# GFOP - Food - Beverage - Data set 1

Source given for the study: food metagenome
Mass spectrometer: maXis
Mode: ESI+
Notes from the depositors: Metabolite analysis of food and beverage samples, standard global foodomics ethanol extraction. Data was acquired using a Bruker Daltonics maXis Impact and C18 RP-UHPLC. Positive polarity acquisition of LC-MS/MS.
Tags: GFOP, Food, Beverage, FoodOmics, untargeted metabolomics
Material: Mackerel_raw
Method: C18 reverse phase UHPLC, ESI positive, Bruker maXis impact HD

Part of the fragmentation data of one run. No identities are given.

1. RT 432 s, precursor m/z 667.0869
184.0712(14)
477.9896(3)
540.0155(5)
622.0270(100)
623.0335(16)

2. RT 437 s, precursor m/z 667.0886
125.0018(5)
184.0738(34)
622.0254(100)
623.0384(17)
624.0386(4)

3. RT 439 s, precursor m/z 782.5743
146.9815(15)
164.9921(4)
184.0728(100)
389.3065(9)
577.5234(7)
599.5012(15)
600.5081(8)
723.4905(13)
724.4980(8)
782.5696(23)

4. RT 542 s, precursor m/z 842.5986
146.9817(20)
184.0733(100)
599.5042(8)
655.5665(15)
656.5676(10)
659.5405(10)
660.5463(10)
699.5933(10)
723.4941(11)
782.5593(19)
783.5298(44)
784.5336(24)
785.5310(8)
842.6034(36)

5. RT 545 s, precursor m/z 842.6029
86.0973(5)
146.9804(14)
184.0730(100)
185.0758(7)
655.5614(15)
656.5731(6)
659.5380(12)
660.5476(7)
699.5880(6)
723.4946(5)
782.5692(14)
783.5328(38)
784.5327(26)
842.6005(30)

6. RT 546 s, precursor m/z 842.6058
146.9815(18)
184.0736(100)
185.0775(10)
599.5024(7)
655.5656(15)
656.5715(7)
659.5360(15)
660.5429(6)
723.4946(8)
782.5714(19)
783.5302(50)
784.5338(21)
785.5330(7)
842.6006(38)

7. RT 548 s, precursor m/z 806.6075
146.9809(16)
184.0737(100)
185.0768(6)
307.3021(4)
389.3047(6)
415.3231(25)
416.3278(8)
603.5350(4)
625.5255(12)
665.5868(5)
666.5896(4)
749.5098(13)
750.5158(4)
751.5200(4)

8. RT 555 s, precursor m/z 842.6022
86.0963(6)
146.9824(19)
184.0734(100)
185.0759(9)
637.5555(6)
655.5674(18)
656.5806(7)
659.5392(16)
660.5435(10)
782.5676(10)
783.5319(80)
784.5319(35)
785.5383(11)
842.6036(63)

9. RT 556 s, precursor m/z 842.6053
146.9808(17)
184.0731(100)
185.0765(5)
637.5596(7)
655.5707(8)
656.5682(7)
659.5334(22)
660.5439(7)
699.6012(5)
782.5720(7)
783.5285(63)
784.5350(36)
785.5376(10)
842.6027(57)

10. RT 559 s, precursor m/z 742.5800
184.0737(100)
185.0735(5)
265.2550(4)
308.2971(6)
325.2729(13)
339.2886(20)
340.2944(3)
605.5505(56)
606.5548(17)

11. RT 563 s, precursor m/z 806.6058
146.9815(13)
184.0736(100)
185.0784(5)
392.2947(3)
415.3220(21)
416.3241(6)
603.5379(4)
625.5148(8)
626.5223(3)
665.5870(7)
668.5017(5)
749.5081(9)
750.5130(4)

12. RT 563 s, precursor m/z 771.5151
146.9827(3)
184.0734(100)
185.0767(5)
195.0025(30)
577.5221(6)
578.5285(3)
599.5033(4)
631.5657(28)
632.5670(10)
771.5204(8)

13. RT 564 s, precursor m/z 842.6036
86.0975(5)
146.9814(25)
184.0735(100)
185.0771(9)
637.5576(9)
638.5604(3)
655.5627(6)
659.5366(18)
660.5421(9)
783.5300(66)
784.5308(40)
785.5381(10)
842.6037(55)

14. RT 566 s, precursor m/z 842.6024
86.0964(4)
146.9821(19)
184.0736(100)
185.0769(6)
637.5549(8)
655.5623(4)
656.5643(3)
659.5389(21)
660.5410(10)
783.5306(75)
784.5338(37)
785.5359(9)
842.6033(63)

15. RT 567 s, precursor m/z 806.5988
146.9813(12)
184.0733(100)
185.0768(5)
392.2889(3)
415.3202(15)
416.3228(4)
625.5207(6)
626.5255(3)
665.5872(5)
666.5917(3)
749.5067(6)
750.5107(3)

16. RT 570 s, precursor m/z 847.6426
146.9810(5)
184.0732(100)
185.0768(5)
660.5418(4)
784.5331(8)
785.5364(10)
843.6085(4)
844.6079(9)
845.6147(3)
847.6398(6)

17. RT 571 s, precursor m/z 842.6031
86.0965(4)
146.9815(17)
184.0735(100)
185.0771(7)
637.5597(9)
638.5639(4)
659.5391(19)
660.5392(11)
783.5287(80)
784.5326(42)
785.5368(11)
842.6041(71)

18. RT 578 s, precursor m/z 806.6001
146.9809(13)
184.0732(100)
185.0751(5)
387.2903(30)
388.2932(6)
415.3224(15)
416.3245(6)
420.3206(7)
625.5175(11)
626.5184(4)
665.5914(10)
666.5894(5)
749.5101(8)
750.5134(5)

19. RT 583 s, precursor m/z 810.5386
119.0854(4)
131.0854(5)
145.1010(4)
184.0733(72)
185.0767(4)
201.1640(4)
328.2633(4)
354.2790(3)
385.2741(21)
386.2776(6)
669.4877(100)
670.4917(55)
671.4940(13)
810.5394(5)

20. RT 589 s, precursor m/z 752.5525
120.9665(11)
164.0081(30)
184.0733(100)
185.0772(8)
307.3000(11)
339.2897(75)
340.2912(10)
418.3071(12)
441.2366(7)
589.5557(12)
615.5717(8)
709.5155(39)
710.5164(20)
752.5562(44)

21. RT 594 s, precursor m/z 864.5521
98.0963(4)
146.9817(4)
184.0736(100)
185.0777(6)
196.0734(99)
197.0769(9)
691.4708(7)
692.4727(4)
815.4604(5)
852.5531(5)
864.5543(13)

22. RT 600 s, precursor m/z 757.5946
184.0732(100)
185.0763(11)
186.0779(3)
339.2897(61)
340.2931(13)
367.3214(5)
418.3086(8)
615.5713(6)
754.5319(3)

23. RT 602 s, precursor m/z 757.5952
184.0733(100)
185.0763(11)
186.0786(3)
265.2520(3)
333.3157(3)
339.2896(65)
340.2936(14)
367.3204(6)
418.3089(9)
615.5707(7)
754.5332(4)

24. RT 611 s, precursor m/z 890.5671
184.0734(46)
196.0733(100)
197.0762(7)
717.4861(4)
878.5683(5)
890.5682(14)

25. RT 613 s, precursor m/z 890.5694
98.0969(4)
184.0732(86)
185.0768(5)
196.0731(100)
197.0759(7)
717.4847(3)
878.5712(3)
890.5699(11)

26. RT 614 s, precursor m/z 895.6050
146.9818(7)
184.0734(100)
185.0764(6)
196.0723(7)
695.5037(3)
717.4859(23)
718.4895(6)
841.4779(15)
895.6050(7)

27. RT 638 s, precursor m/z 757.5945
164.0063(4)
184.0732(100)
185.0776(4)
333.3157(3)
339.2895(49)
340.2944(12)
367.3190(4)
418.3074(6)
615.5704(5)
619.4706(4)

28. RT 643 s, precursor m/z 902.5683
86.0981(13)
146.9820(57)
184.0724(7)
697.5211(9)
698.5331(5)
717.4871(10)
719.5015(78)
720.5059(47)
721.5081(16)
843.4926(65)
844.5000(29)
845.5065(10)
900.5426(6)
902.5668(100)

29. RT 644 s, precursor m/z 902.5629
86.0972(11)
146.9814(53)
184.0743(9)
305.9799(8)
697.5185(13)
717.4890(8)
719.4146(7)
719.5022(100)
720.5053(47)
721.5055(13)
843.4938(80)
844.4932(42)
845.5048(9)
902.5684(99)

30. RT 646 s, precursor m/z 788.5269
146.9811(9)
164.0068(6)
184.0735(100)
185.0759(7)
605.4550(13)
605.5507(10)
606.4541(5)
645.4850(8)
649.5162(6)
726.4570(4)
729.4493(7)
743.4584(5)
786.5021(5)
788.5240(11)
